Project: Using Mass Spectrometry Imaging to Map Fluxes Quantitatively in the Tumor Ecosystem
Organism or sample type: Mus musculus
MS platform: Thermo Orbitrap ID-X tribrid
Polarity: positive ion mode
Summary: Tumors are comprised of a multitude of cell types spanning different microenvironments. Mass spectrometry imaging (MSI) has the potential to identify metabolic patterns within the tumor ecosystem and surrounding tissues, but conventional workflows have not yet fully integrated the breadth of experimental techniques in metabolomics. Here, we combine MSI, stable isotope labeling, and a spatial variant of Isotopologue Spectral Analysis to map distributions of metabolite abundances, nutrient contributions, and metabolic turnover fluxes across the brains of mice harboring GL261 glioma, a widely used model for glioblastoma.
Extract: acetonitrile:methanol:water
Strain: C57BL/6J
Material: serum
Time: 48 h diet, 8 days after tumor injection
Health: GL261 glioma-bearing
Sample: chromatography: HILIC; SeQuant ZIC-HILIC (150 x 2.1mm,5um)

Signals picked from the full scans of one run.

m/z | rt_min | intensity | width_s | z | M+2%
543.326 | 1.72 | 6.7e4 | 16 | - | -
132.056 | 1.72 | 5.8e4 | 185 | - | -
527.296 | 1.72 | 5.5e4 | 16 | - | -
444.332 | 1.72 | 5.4e4 | 24 | - | -
122.015 | 1.72 | 3.9e4 | 14 | - | -
380.338 | 1.72 | 3.8e4 | 8 | - | -
480.309 | 1.72 | 3.7e4 | 16 | - | -
504.300 | 1.72 | 3.5e4 | 18 | - | -
122.087 | 1.72 | 3.3e4 | 12 | - | -
499.369 | 1.72 | 2.9e4 | 10 | - | -
122.077 | 1.72 | 2.8e4 | 12 | - | -
122.177 | 1.72 | 2.5e4 | 10 | - | -
137.107 | 1.72 | 2.5e4 | 12 | - | -
545.441 | 1.72 | 2.4e4 | 12 | - | -
598.318 | 1.72 | 2.1e4 | 12 | - | -
411.379 | 1.72 | 2.0e4 | 14 | - | -
684.203 | 1.72 | 1.8e4 | 10 | - | -
482.324 | 1.76 | 1.6e5 | 12 | - | -
396.311 | 1.76 | 1.4e5 | 14 | 1 | -
454.293 | 1.76 | 1.0e5 | 12 | - | -
180.102 | 1.76 | 9.7e4 | 24 | - | -
485.334 | 1.76 | 8.7e4 | 10 | - | -
394.295 | 1.76 | 8.3e4 | 10 | - | -
513.365 | 1.76 | 8.0e4 | 14 | - | -
174.128 | 1.76 | 7.6e4 | 16 | - | -
481.303 | 1.76 | 6.0e4 | 12 | - | -
154.123 | 1.76 | 4.8e4 | 24 | - | -
133.063 | 1.76 | 4.5e4 | 167 | - | -
356.280 | 1.76 | 4.1e4 | 10 | - | -
537.535 | 1.76 | 4.0e4 | 69 | - | -
382.345 | 1.76 | 3.9e4 | 8 | - | -
278.175 | 1.76 | 3.8e4 | 26 | - | -
576.410 | 1.76 | 3.4e4 | 36 | - | -
290.269 | 1.76 | 3.3e4 | 36 | - | -
212.128 | 1.76 | 2.5e4 | 38 | - | -
83.049 | 1.76 | 2.3e4 | 87 | - | -
471.318 | 1.79 | 1.5e5 | 6 | - | -
283.173 | 1.79 | 1.2e5 | 12 | - | -
82.065 | 1.79 | 1.1e5 | 12 | - | -
247.167 | 1.79 | 9.0e4 | 8 | - | -
219.208 | 1.79 | 8.9e4 | 6 | - | -
430.348 | 1.79 | 8.2e4 | 10 | 2 | -
166.086 | 1.79 | 7.8e4 | 14 | - | -
94.065 | 1.79 | 7.6e4 | 18 | - | -
393.329 | 1.79 | 7.4e4 | 8 | - | -
113.071 | 1.79 | 5.3e4 | 14 | - | -
139.075 | 1.79 | 5.1e4 | 122 | - | -
93.070 | 1.79 | 5.1e4 | 18 | - | -
209.165 | 1.79 | 4.9e4 | 16 | - | -
200.201 | 1.79 | 4.1e4 | 8 | - | -
226.144 | 1.79 | 3.8e4 | 16 | - | -
186.112 | 1.79 | 3.0e4 | 36 | - | -
234.149 | 1.79 | 2.7e4 | 47 | - | -
168.065 | 1.82 | 1.6e5 | 6 | - | -
125.071 | 1.82 | 1.6e5 | 26 | - | -
279.134 | 1.82 | 1.5e5 | 6 | - | -
179.143 | 1.82 | 1.4e5 | 6 | - | -
102.091 | 1.82 | 1.2e5 | 12 | - | -
161.132 | 1.82 | 1.1e5 | 10 | - | -
130.065 | 1.82 | 1.0e5 | 8 | - | -
84.081 | 1.82 | 1.0e5 | 6 | - | -
95.086 | 1.82 | 9.1e4 | 60 | - | -
330.227 | 1.82 | 7.5e4 | 6 | - | -
98.984 | 1.82 | 6.8e4 | 10 | - | -
81.070 | 1.82 | 6.8e4 | 12 | - | -
97.076 | 1.82 | 5.9e4 | 18 | - | -
110.060 | 1.82 | 4.8e4 | 20 | - | -
209.117 | 1.82 | 4.7e4 | 6 | - | -
96.044 | 1.82 | 4.4e4 | 18 | - | -
135.117 | 1.82 | 3.9e4 | 18 | - | -
69.045 | 1.82 | 3.4e4 | 53 | - | -
257.149 | 1.82 | 3.1e4 | 10 | - | -
243.170 | 1.82 | 2.3e4 | 71 | - | -
378.240 | 1.86 | 1.2e5 | 6 | - | -
134.027 | 1.86 | 1.1e5 | 6 | - | -
217.118 | 1.86 | 9.7e4 | 6 | - | -
116.071 | 1.86 | 6.5e4 | 30 | - | -
239.139 | 1.86 | 5.8e4 | 53 | - | -
153.127 | 1.86 | 4.7e4 | 8 | - | -
204.196 | 1.86 | 4.3e4 | 12 | - | -
172.097 | 1.86 | 4.0e4 | 14 | - | -
213.106 | 1.86 | 3.2e4 | 8 | - | -
163.075 | 1.86 | 2.7e4 | 10 | - | -
165.091 | 1.86 | 2.4e4 | 79 | - | -
171.138 | 1.89 | 2.6e4 | 14 | - | -
151.061 | 1.92 | 1.1e5 | 10 | - | -
242.100 | 1.92 | 6.4e4 | 14 | - | -
202.107 | 1.92 | 4.5e4 | 16 | - | -
160.097 | 1.92 | 3.4e4 | 12 | - | -
92.016 | 1.92 | 3.1e4 | 52 | - | -
184.097 | 1.92 | 2.7e4 | 16 | - | -
242.284 | 1.92 | 2.4e4 | 150 | - | -
372.319 | 1.92 | 2.3e4 | 77 | - | -
334.186 | 1.92 | 2.2e4 | 52 | - | -
139.123 | 1.92 | 1.5e4 | 122 | - | -
280.263 | 1.92 | 1.5e4 | 54 | - | -
550.628 | 1.92 | 1.5e4 | 77 | - | -
364.233 | 1.92 | 1.3e4 | 54 | - | -
452.249 | 1.92 | 1.1e4 | 37 | - | -
142.086 | 1.96 | 5.0e4 | 18 | - | -
